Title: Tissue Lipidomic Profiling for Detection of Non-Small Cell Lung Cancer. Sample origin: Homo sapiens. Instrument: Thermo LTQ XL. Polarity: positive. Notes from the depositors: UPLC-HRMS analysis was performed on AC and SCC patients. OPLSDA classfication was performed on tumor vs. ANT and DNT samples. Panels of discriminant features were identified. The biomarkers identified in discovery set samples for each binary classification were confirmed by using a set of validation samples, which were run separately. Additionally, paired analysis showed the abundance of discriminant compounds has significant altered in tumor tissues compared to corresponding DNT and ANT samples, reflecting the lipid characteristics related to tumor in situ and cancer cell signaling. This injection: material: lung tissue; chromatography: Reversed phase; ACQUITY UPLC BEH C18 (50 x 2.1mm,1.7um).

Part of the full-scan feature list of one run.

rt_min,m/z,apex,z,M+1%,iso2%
10.31,787.648,1.4e7,-,-,-
10.31,816.627,7.9e6,-,-,-
10.33,778.564,1.8e7,1,56,-
10.35,724.517,6.9e6,-,-,-
10.47,837.673,6.7e6,1,59,-
10.49,774.589,5.8e6,-,-,-
10.55,721.584,9.8e6,-,-,-
10.63,847.679,5.4e6,-,-,-
10.67,792.556,5.6e6,-,-,-
10.70,720.544,8.8e6,-,-,-
10.70,756.625,5.2e6,-,-,-
10.72,644.590,5.4e6,-,-,-
10.76,840.636,6.5e6,1,50,-
10.78,605.542,1.7e7,-,-,-
10.80,759.564,5.5e6,-,-,-
10.82,746.560,2.9e8,1,45,13
10.82,716.550,1.1e7,-,-,-
10.82,731.597,6.2e6,-,-,-
10.82,686.563,5.6e6,1,57,-
10.82,568.560,5.2e6,-,-,-
10.88,824.642,2.6e7,1,52,-
10.88,606.547,6.4e6,-,-,-
10.92,761.643,2.6e7,1,40,-
10.96,121.121,1.4e7,-,-,-
10.98,773.579,5.2e6,-,-,-
11.00,818.581,2.5e7,-,-,-
11.00,848.642,8.3e6,1,54,-
11.02,844.596,1.6e7,1,66,-
11.02,736.567,1.4e7,-,-,-
11.02,801.666,1.3e7,-,-,-
11.04,747.600,1.2e7,-,-,-
11.06,799.659,7.8e7,-,-,-
11.06,772.575,1.2e7,-,-,-
11.08,815.681,5.4e6,-,-,-
11.08,820.586,5.2e6,-,-,-
11.12,800.663,4.5e7,-,-,-
11.13,819.584,1.3e7,-,-,-
11.15,772.612,2.0e7,-,-,-
11.17,776.607,1.2e7,1,53,-
11.21,814.677,1.9e7,-,-,-
